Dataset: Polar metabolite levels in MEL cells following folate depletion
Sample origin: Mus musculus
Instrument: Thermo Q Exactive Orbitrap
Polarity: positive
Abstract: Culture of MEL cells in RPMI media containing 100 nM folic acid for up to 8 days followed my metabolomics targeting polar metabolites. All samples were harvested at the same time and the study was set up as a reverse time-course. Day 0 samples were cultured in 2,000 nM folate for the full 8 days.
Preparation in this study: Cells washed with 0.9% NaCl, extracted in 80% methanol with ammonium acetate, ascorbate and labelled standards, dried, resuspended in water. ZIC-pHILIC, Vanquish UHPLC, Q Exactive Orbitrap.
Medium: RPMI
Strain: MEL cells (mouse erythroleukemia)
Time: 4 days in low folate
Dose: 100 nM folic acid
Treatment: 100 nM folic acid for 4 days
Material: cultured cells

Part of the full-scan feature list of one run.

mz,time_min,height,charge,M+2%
341.027,10.14,5.4e4,-,-
306.300,10.14,5.2e4,-,-
291.130,10.16,6.5e4,-,-
522.136,10.18,5.0e5,1,-
194.118,10.18,3.2e5,-,-
249.063,10.18,2.7e5,-,-
626.038,10.18,1.8e5,-,-
221.003,10.18,1.2e5,-,-
127.061,10.18,1.0e5,-,-
378.071,10.18,8.2e4,-,-
460.269,10.18,7.6e4,-,-
105.110,10.18,7.5e4,-,-
536.164,10.18,7.3e4,-,-
364.136,10.18,5.8e4,-,-
486.123,10.18,5.7e4,-,-
544.118,10.18,5.4e4,-,-
348.070,10.20,6.7e5,1,2
361.051,10.20,5.7e5,1,-
417.048,10.20,8.7e4,-,-
114.091,10.21,2.8e5,-,-
256.094,10.21,2.5e5,1,-
428.179,10.21,2.4e5,-,-
234.108,10.21,2.3e5,-,-
250.092,10.21,2.2e5,-,-
249.108,10.21,1.3e5,-,-
97.028,10.21,1.2e5,-,-
273.119,10.21,9.2e4,-,-
791.153,10.21,8.3e4,-,-
383.033,10.21,7.4e4,-,-
322.043,10.21,7.0e4,-,-
255.046,10.21,6.7e4,-,-
267.107,10.21,6.5e4,-,-
332.085,10.23,5.0e4,-,-
184.082,10.25,5.6e5,-,-
310.112,10.25,4.1e5,1,-
755.141,10.25,3.5e5,1,-
240.107,10.25,2.7e5,-,-
174.040,10.25,2.5e5,-,-
292.102,10.25,2.3e5,-,-
291.640,10.25,1.6e5,-,-
325.043,10.25,1.6e5,-,-
337.040,10.25,1.6e5,-,-
181.083,10.25,1.5e5,-,-
184.006,10.25,1.4e5,-,-
247.048,10.25,1.3e5,-,-
300.201,10.25,1.1e5,-,-
172.072,10.25,1.0e5,-,-
204.097,10.25,1.0e5,-,-
120.065,10.25,9.9e4,-,-
141.051,10.25,8.9e4,-,-
431.072,10.25,7.9e4,-,-
409.183,10.25,7.6e4,-,-
275.135,10.25,7.1e4,-,-
269.211,10.25,7.0e4,-,-
300.084,10.25,6.9e4,-,-
402.065,10.25,6.9e4,-,-
114.055,10.25,6.7e4,-,-
462.112,10.25,6.7e4,-,-
332.279,10.25,6.2e4,-,-
482.405,10.25,5.7e4,-,-
439.156,10.25,5.1e4,-,-
346.258,10.25,4.9e4,-,-
296.064,10.27,5.0e5,1,-
405.009,10.29,5.2e5,1,-
205.082,10.29,4.2e5,-,-
144.066,10.29,3.5e5,-,-
652.052,10.29,2.6e5,-,-
168.065,10.29,2.6e5,-,-
274.092,10.29,2.4e5,-,-
572.068,10.29,1.9e5,-,-
214.180,10.29,1.6e5,-,-
646.042,10.29,1.5e5,-,-
282.118,10.29,1.4e5,-,-
187.080,10.29,1.4e5,-,-
653.146,10.29,1.3e5,-,-
164.055,10.29,1.2e5,-,-
393.290,10.29,1.1e5,-,-
332.156,10.29,8.8e4,-,-
313.143,10.29,8.7e4,-,-
456.201,10.29,8.2e4,-,-
343.295,10.29,6.6e4,-,-
103.956,10.29,6.1e4,-,-
254.175,10.29,5.8e4,-,-
350.326,10.29,5.6e4,-,-
272.137,10.29,5.4e4,-,-
352.320,10.29,5.4e4,-,-
411.430,10.29,5.2e4,-,-
297.242,10.29,5.1e4,-,-
308.062,10.29,4.9e4,-,-
166.071,10.33,4.7e5,-,-
98.984,10.33,2.6e5,-,-
637.136,10.33,1.3e5,-,-
198.112,10.33,8.6e4,-,-
70.065,10.33,8.2e4,-,-
140.126,10.33,7.9e4,-,-
532.384,10.33,6.7e4,-,-
143.040,10.33,6.3e4,-,-
248.032,10.33,6.1e4,-,-
171.005,10.37,4.0e5,-,-
190.107,10.37,4.0e5,-,-
148.055,10.37,1.8e5,-,-
239.148,10.37,1.5e5,-,-
139.050,10.37,1.4e5,-,-
188.032,10.37,1.3e5,-,-
242.042,10.37,1.1e5,-,-
420.332,10.37,1.1e5,-,-
192.987,10.37,1.0e5,-,-
616.074,10.37,7.1e4,-,-
290.269,10.37,6.5e4,-,-
308.109,10.37,6.3e4,-,-
314.084,10.37,5.4e4,-,-
330.059,10.37,5.4e4,-,-
576.410,10.37,5.3e4,-,-
357.195,10.37,5.2e4,-,-
283.068,10.37,5.1e4,-,-
444.308,10.39,5.6e4,-,-
237.108,10.41,4.8e5,-,-
191.066,10.41,4.3e5,-,-
365.113,10.41,3.2e5,-,-
282.035,10.41,2.5e5,-,-
436.342,10.41,1.8e5,-,-
868.138,10.41,1.7e5,-,-
258.662,10.41,1.5e5,-,-
814.056,10.41,1.2e5,-,-
173.021,10.41,9.5e4,-,-
166.046,10.41,8.0e4,-,-
240.142,10.41,7.1e4,-,-
156.150,10.41,7.0e4,-,-
128.071,10.41,5.6e4,-,-
663.453,10.41,5.5e4,-,-
613.158,10.41,5.3e4,-,-
262.103,10.44,4.1e5,1,-
158.154,10.44,2.0e5,-,-
346.047,10.44,1.7e5,-,-
228.232,10.44,7.7e4,-,-
185.165,10.44,7.3e4,-,-
158.081,10.44,6.8e4,-,-
493.108,10.44,6.5e4,-,-
786.598,10.44,5.4e4,-,-
284.085,10.44,5.3e4,-,-
76.039,10.44,5.3e4,-,-
276.119,10.46,4.3e5,1,-
387.094,10.46,1.4e5,1,-
513.977,10.48,1.4e5,1,7
234.077,10.48,8.8e4,-,-
415.042,10.48,7.2e4,-,-
230.139,10.48,7.0e4,-,-
401.061,10.48,6.1e4,-,-
366.116,10.48,5.4e4,-,-
302.232,10.48,5.0e4,-,-
492.008,10.50,1.6e5,1,-
297.084,10.50,1.1e5,-,-
235.092,10.52,1.7e5,-,-
204.134,10.52,1.4e5,-,-
307.161,10.52,1.1e5,-,-
236.998,10.52,8.9e4,-,-
347.167,10.52,8.5e4,-,-
262.151,10.52,8.2e4,-,-
259.164,10.52,6.2e4,-,-
275.171,10.52,5.5e4,-,-
214.032,10.52,5.2e4,-,-
371.036,10.54,1.6e5,-,-
298.079,10.54,8.5e4,-,-
249.045,10.56,5.7e5,1,9
241.031,10.56,4.9e5,-,-
192.050,10.56,2.4e5,-,-
137.046,10.56,2.4e5,-,-
210.061,10.56,2.3e5,-,-
235.056,10.56,1.4e5,-,-
184.082,10.56,1.0e5,-,-
285.200,10.56,9.5e4,-,-
231.026,10.56,9.2e4,-,-
174.998,10.56,7.2e4,-,-
263.013,10.56,6.9e4,-,-
158.118,10.56,6.6e4,-,-
251.034,10.56,6.5e4,-,-
232.043,10.56,6.5e4,-,-
253.067,10.56,6.3e4,-,-
271.027,10.56,6.1e4,-,-
245.038,10.56,5.9e4,-,-
358.980,10.56,5.3e4,-,-
255.009,10.58,1.5e5,-,-
232.140,10.60,2.9e5,-,-
187.071,10.60,1.8e5,-,-
129.139,10.60,1.1e5,-,-
124.041,10.60,9.5e4,-,-
289.162,10.60,9.3e4,-,-
224.018,10.60,8.2e4,-,-
253.008,10.60,8.0e4,-,-
256.030,10.60,6.3e4,-,-
293.084,10.60,6.1e4,-,-
451.007,10.60,5.7e4,-,-
233.027,10.60,5.4e4,-,-
188.092,10.60,5.2e4,-,-
210.007,10.60,4.9e4,-,-
261.155,10.62,1.0e5,-,-
208.044,10.64,1.7e5,-,-
142.026,10.64,1.1e5,-,-
706.368,10.64,8.6e4,-,-
409.112,10.64,6.7e4,-,-
